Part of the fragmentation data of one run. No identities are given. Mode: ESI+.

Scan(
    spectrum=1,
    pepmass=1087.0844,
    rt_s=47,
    ions={166.0861: 24, 166.9554: 4, 169.1329: 5, 250.0552: 4, 618.1679: 5, 633.0594: 4, 648.1180: 5, 922.0097: 100, 923.0121: 19, 924.0038: 12}
)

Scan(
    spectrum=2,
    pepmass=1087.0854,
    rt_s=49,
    ions={166.0864: 19, 167.0929: 7, 227.0797: 6, 356.1611: 9, 369.0614: 8, 552.4452: 7, 657.2292: 7, 920.1706: 7, 922.0090: 100, 923.0119: 30}
)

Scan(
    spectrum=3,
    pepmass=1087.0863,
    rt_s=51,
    ions={120.0855: 8, 166.0867: 15, 199.2211: 7, 501.1178: 7, 574.3666: 7, 922.0081: 100, 923.0128: 32, 923.6500: 4, 924.0178: 7}
)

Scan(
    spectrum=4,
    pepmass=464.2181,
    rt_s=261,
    ions={195.0734: 18, 214.1688: 12, 229.1568: 15, 235.1436: 16, 247.1530: 13, 335.1161: 18, 400.2056: 13, 407.6768: 100, 408.1750: 65, 464.2161: 48}
)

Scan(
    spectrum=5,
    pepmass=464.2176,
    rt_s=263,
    ions={183.1477: 16, 333.6512: 23, 342.2684: 19, 352.2516: 17, 407.6784: 100, 408.1807: 67, 408.6779: 23, 414.6828: 17, 444.2158: 21, 464.2144: 30}
)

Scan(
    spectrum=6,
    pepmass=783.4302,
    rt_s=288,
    ions={200.1371: 26, 227.1048: 28, 242.1497: 35, 245.1168: 28, 326.1702: 40, 344.1817: 96, 390.1850: 29, 455.2672: 28, 583.3205: 100, 638.3332: 28}
)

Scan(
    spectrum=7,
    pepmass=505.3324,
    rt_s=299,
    ions={104.0533: 13, 108.0451: 13, 116.0708: 15, 130.9993: 15, 176.0719: 13, 183.1246: 14, 226.1550: 13, 301.1394: 13, 409.1592: 14, 505.3314: 100}
)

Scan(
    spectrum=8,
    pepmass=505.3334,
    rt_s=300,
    ions={173.0804: 15, 185.0898: 14, 208.1261: 14, 211.1540: 14, 226.1505: 17, 234.9992: 15, 266.1584: 16, 283.2241: 13, 320.1592: 13, 505.3371: 100}
)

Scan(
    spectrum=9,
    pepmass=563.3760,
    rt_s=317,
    ions={145.0284: 13, 151.0029: 13, 180.1445: 13, 207.1151: 14, 241.1121: 14, 350.7574: 15, 362.4355: 15, 391.0566: 16, 498.0526: 17, 563.3760: 100}
)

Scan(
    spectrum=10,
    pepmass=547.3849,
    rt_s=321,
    ions={110.0712: 28, 131.0054: 16, 133.0576: 16, 246.2542: 14, 251.1505: 40, 252.1515: 23, 279.2258: 15, 351.9760: 16, 529.3673: 17, 547.3834: 100}
)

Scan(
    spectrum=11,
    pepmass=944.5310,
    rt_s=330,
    ions={163.0585: 30, 203.1793: 19, 405.3530: 20, 423.3633: 91, 424.3680: 25, 441.3736: 100, 442.3763: 59, 443.3888: 27, 459.4062: 19, 599.4031: 38}
)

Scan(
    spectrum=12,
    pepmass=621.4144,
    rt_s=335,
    ions={84.0891: 15, 130.9998: 15, 138.0566: 16, 157.1033: 18, 208.9587: 14, 299.0770: 15, 326.2635: 16, 412.7141: 16, 578.7969: 17, 621.4142: 100}
)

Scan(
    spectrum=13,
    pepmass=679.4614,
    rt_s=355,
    ions={151.0092: 13, 176.0405: 14, 272.2656: 12, 362.9618: 13, 434.1473: 13, 438.2035: 10, 458.9932: 10, 493.0477: 13, 504.2786: 12, 679.4611: 100}
)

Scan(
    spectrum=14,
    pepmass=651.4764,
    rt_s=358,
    ions={92.0608: 7, 117.0530: 7, 130.9994: 7, 173.0359: 8, 173.1353: 9, 335.2021: 8, 337.2328: 100, 338.2401: 19, 359.2154: 11, 534.0152: 8}
)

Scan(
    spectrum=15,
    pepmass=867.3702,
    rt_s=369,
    ions={358.0322: 4, 426.1403: 4, 437.1947: 6, 453.1675: 100, 453.9132: 3, 454.1694: 24, 455.1677: 16, 456.1758: 4, 532.0280: 3, 681.3540: 4}
)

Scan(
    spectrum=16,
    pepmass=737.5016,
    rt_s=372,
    ions={164.9276: 12, 373.1404: 9, 437.1889: 63, 438.1980: 12, 439.1967: 14, 471.1509: 9, 502.9893: 11, 539.9166: 9, 734.4858: 9, 737.5029: 100}
)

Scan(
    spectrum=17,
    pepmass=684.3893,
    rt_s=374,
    ions={149.0126: 18, 186.9336: 16, 256.7293: 15, 270.1848: 100, 271.1901: 18, 272.2006: 98, 272.2578: 16, 273.2033: 29, 497.4716: 17, 526.9965: 18}
)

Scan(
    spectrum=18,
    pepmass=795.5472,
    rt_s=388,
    ions={117.0852: 10, 224.1208: 8, 350.2658: 9, 492.9632: 9, 546.0071: 8, 623.9700: 9, 706.0923: 9, 755.8376: 8, 781.0035: 8, 795.5441: 100}
)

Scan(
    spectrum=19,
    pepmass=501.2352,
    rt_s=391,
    ions={61.9978: 12, 131.0040: 13, 317.1447: 28, 335.1515: 100, 337.1562: 14, 353.1656: 62, 354.1681: 12, 409.1894: 52, 410.1964: 14, 427.2080: 17}
)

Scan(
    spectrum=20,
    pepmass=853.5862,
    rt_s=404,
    ions={117.0895: 24, 149.0101: 12, 187.0294: 9, 216.0612: 11, 216.9622: 11, 313.2925: 10, 324.1734: 10, 325.2803: 9, 399.2283: 10, 853.5865: 100}
)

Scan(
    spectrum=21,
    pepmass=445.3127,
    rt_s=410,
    ions={83.0695: 10, 222.9350: 10, 228.1298: 9, 248.8185: 10, 250.0084: 10, 287.1957: 11, 307.1616: 10, 319.2315: 10, 368.1266: 10, 445.3131: 100}
)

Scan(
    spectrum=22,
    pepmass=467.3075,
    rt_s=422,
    ions={95.0817: 15, 184.9844: 16, 233.1774: 17, 240.8928: 15, 245.0761: 17, 310.2737: 15, 326.3064: 15, 342.1544: 15, 464.2932: 17, 467.3035: 100}
)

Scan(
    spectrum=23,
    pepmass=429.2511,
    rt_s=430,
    ions={100.9859: 10, 118.9338: 10, 126.0505: 10, 198.9884: 10, 269.9545: 11, 307.1826: 12, 319.1989: 26, 337.2060: 100, 338.2107: 18, 355.2156: 36}
)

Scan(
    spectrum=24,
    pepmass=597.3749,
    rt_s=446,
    ions={132.0801: 16, 225.0951: 12, 253.0065: 12, 299.1422: 10, 301.1380: 26, 302.1534: 11, 319.2249: 100, 320.2323: 15, 371.2148: 11, 372.2036: 11}
)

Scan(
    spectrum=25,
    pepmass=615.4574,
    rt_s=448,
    ions={168.9368: 11, 242.2865: 12, 317.0016: 10, 319.2239: 100, 320.2258: 18, 321.2496: 10, 333.0091: 10, 521.0261: 10, 545.3482: 11, 599.4814: 10}
)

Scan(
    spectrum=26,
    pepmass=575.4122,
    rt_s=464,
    ions={95.0876: 10, 115.0379: 14, 157.0958: 14, 169.0220: 11, 297.9985: 11, 390.0548: 11, 400.8625: 12, 476.2170: 13, 526.4899: 11, 575.4125: 100}
)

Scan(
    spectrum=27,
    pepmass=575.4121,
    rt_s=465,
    ions={107.0865: 17, 115.0379: 16, 236.0518: 14, 250.1531: 19, 252.8896: 15, 257.1307: 14, 275.1728: 15, 403.2301: 13, 501.1494: 14, 575.4088: 100}
)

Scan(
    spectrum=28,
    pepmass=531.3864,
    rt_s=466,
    ions={164.9862: 10, 176.1591: 9, 184.0744: 11, 217.1467: 9, 266.0948: 9, 338.1948: 9, 373.2400: 9, 395.1635: 10, 473.2197: 9, 531.3865: 100}
)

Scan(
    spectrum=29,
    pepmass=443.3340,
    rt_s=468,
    ions={102.0928: 16, 136.9329: 15, 146.1170: 15, 241.1611: 14, 254.0856: 14, 267.8971: 17, 274.0786: 13, 283.2673: 15, 385.2829: 14, 443.3326: 100}
)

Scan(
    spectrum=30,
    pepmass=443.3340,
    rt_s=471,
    ions={135.1200: 8, 151.1508: 7, 179.1266: 8, 227.1398: 7, 241.0318: 11, 284.2677: 8, 323.0791: 8, 340.3139: 7, 343.1186: 7, 443.3320: 100}
)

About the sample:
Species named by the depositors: Homo sapiens
Instrument: maXis
Preparation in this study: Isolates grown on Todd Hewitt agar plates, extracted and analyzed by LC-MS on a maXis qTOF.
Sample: medium: Todd Hewitt agar; material: clinical isolate from cystic fibrosis patient
Study: CF Strains Todd Hewitt Agar
